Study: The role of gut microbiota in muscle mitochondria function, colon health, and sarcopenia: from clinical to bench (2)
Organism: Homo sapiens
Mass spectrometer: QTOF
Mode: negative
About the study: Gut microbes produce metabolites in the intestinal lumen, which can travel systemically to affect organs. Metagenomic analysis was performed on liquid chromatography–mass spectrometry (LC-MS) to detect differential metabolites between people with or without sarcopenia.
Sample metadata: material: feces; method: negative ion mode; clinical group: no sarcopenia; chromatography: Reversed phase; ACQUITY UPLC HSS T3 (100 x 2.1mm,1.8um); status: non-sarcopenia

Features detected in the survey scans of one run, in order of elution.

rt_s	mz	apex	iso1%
269	184.097	3.6e2	-
269	983.990	3.3e2	-
269	477.247	1.1e3	-
269	447.204	7.8e2	-
269	329.102	6.9e2	-
269	223.841	6.5e2	-
269	224.827	5.3e2	-
269	146.058	3.7e2	-
269	241.107	3.5e2	-
269	392.098	3.1e2	-
270	609.327	8.9e2	-
270	203.832	5.0e2	-
270	446.144	3.1e2	-
270	144.045	1.0e3	-
270	212.129	6.3e2	-
270	269.045	4.8e2	-
270	285.964	4.6e2	-
270	168.887	3.0e2	-
270	201.889	2.9e2	-
271	197.118	4.6e2	-
271	373.153	9.8e2	-
271	201.802	8.0e2	-
271	283.967	4.9e2	-
271	243.898	4.2e2	-
271	313.148	4.1e2	-
271	166.865	3.8e2	-
272	141.017	5.3e2	-
272	127.871	3.7e2	-
272	341.118	3.5e2	-
272	113.989	3.5e2	-
272	201.834	7.2e2	-
272	223.097	5.6e2	-
272	201.113	4.3e2	-
273	209.949	9.3e2	-
273	647.269	3.9e2	-
273	170.884	3.5e2	-
273	273.080	6.7e2	-
273	255.087	5.3e2	-
273	220.846	4.5e2	-
273	193.816	4.1e2	-
274	293.102	9.4e2	-
274	217.851	4.1e2	-
274	198.907	3.3e2	-
274	609.163	8.9e2	-
274	489.212	5.6e2	-
274	345.135	4.6e2	-
274	514.893	3.3e2	-
275	259.181	1.1e3	-
275	349.176	1.1e3	-
275	314.139	6.9e2	-
275	229.144	5.0e2	-
275	275.177	3.9e2	-
275	335.160	6.1e2	-
275	222.831	5.2e2	-
275	419.148	4.0e2	-
275	303.171	3.1e2	-
276	293.034	9.8e2	-
276	307.167	6.9e2	-
276	434.028	4.2e2	-
276	268.989	3.9e2	-
276	345.021	3.4e2	-
276	119.037	3.0e2	-
276	369.064	8.8e2	-
276	445.096	7.2e2	-
276	439.139	5.3e2	-
276	299.881	4.8e2	-
276	279.916	4.4e2	-
276	432.032	4.3e2	-
276	330.980	4.0e2	-
276	298.983	3.8e2	-
276	347.243	3.7e2	-
276	357.893	2.9e2	-
277	297.883	1.4e3	-
277	380.146	1.2e3	-
277	296.008	9.1e2	-
277	372.039	8.6e2	-
277	193.004	8.1e2	-
277	353.127	4.7e2	-
277	182.082	4.2e2	-
277	166.087	3.7e2	-
277	271.964	3.6e2	-
277	395.962	3.5e2	-
277	355.139	3.1e2	-
277	217.048	1.4e3	-
277	259.816	1.3e3	-
277	629.404	1.2e3	37
277	257.166	5.6e2	-
277	401.172	4.2e2	-
277	355.897	3.7e2	-
277	289.164	3.2e2	-
277	103.920	2.7e2	-
278	245.139	1.3e3	-
278	553.373	1.1e3	33
278	529.329	9.6e2	-
278	387.164	8.0e2	-
278	428.191	7.2e2	-
278	277.920	6.8e2	-
278	365.195	6.6e2	-
278	466.290	6.4e2	-
278	556.347	5.7e2	-
278	418.213	4.8e2	-
278	445.190	1.0e3	-
279	345.227	6.7e2	-
279	422.137	4.9e2	-
279	361.222	3.7e2	-
279	197.903	3.5e2	-
279	431.145	3.4e2	-
279	597.271	3.0e2	-
279	345.134	1.1e3	-
279	449.156	1.0e3	-
279	575.285	4.7e2	-
279	655.250	4.2e2	-
279	195.933	3.7e2	-
279	385.171	3.1e2	-
279	134.894	2.8e2	-
280	130.066	7.9e2	-
280	682.271	3.8e2	-
280	582.326	3.4e2	-
280	635.270	3.3e2	-
280	192.958	5.6e2	-
280	249.978	4.3e2	-
280	241.107	4.1e2	-
280	144.046	3.5e2	-
280	452.118	3.4e2	-
280	717.244	3.3e2	-
281	437.124	7.3e2	-
281	450.159	3.5e2	-
281	1036.992	3.2e2	-
282	587.323	5.7e2	-
282	201.025	3.6e2	-
282	253.108	3.2e2	-
282	727.373	3.1e2	-
282	689.284	5.2e2	-
282	652.294	4.1e2	-
283	615.314	1.0e3	42
283	609.327	7.9e2	-
283	627.337	7.2e2	-
283	517.170	6.3e2	-
283	589.301	5.7e2	-
283	414.187	4.9e2	-
283	653.291	3.4e2	-
283	547.326	2.7e2	-
283	239.129	1.1e3	-
283	693.258	8.3e2	-
283	406.207	6.4e2	-
283	707.322	4.9e2	-
283	736.237	4.4e2	-
283	590.306	3.7e2	-
283	213.113	3.5e2	-
284	694.275	9.6e2	40
284	713.281	9.3e2	-
284	729.247	3.4e2	-
284	155.107	1.4e3	-
284	257.130	6.7e2	-
284	651.290	6.5e2	-
284	667.259	2.7e2	-
285	380.145	1.0e3	-
285	431.208	4.6e2	-
285	408.222	5.1e2	-
286	686.338	8.8e2	-
286	268.954	2.6e2	-
286	349.084	1.3e3	-
286	311.091	5.6e2	-
287	312.099	5.2e2	-
287	374.088	4.9e2	-
287	314.110	4.3e2	-
287	475.945	4.1e2	-
287	427.099	2.9e2	-
287	439.969	2.5e2	-
287	487.196	1.0e3	-
287	869.438	4.7e2	-
288	341.147	3.1e2	-
288	113.989	3.0e2	-
288	727.372	2.8e2	-
288	357.156	1.4e3	-
288	321.177	1.1e3	-
288	291.171	9.8e2	-
288	417.133	9.5e2	-
288	359.155	5.6e2	-
288	303.172	5.3e2	-
288	307.165	4.7e2	-
288	336.158	3.0e2	-
288	134.098	2.8e2	-
289	601.302	5.8e2	-
289	385.172	5.7e2	-
289	619.275	4.9e2	-
289	563.234	4.0e2	-
289	573.270	3.9e2	-
289	215.129	3.8e2	-
289	405.116	3.2e2	-
289	575.286	3.1e2	-
289	500.239	9.4e2	38
289	363.940	3.3e2	-
289	653.336	2.9e2	-
289	461.186	2.7e2	-
290	113.097	6.7e2	-
290	323.113	6.1e2	-
290	453.117	4.2e2	-
290	585.309	1.4e3	42
290	238.108	1.2e3	-
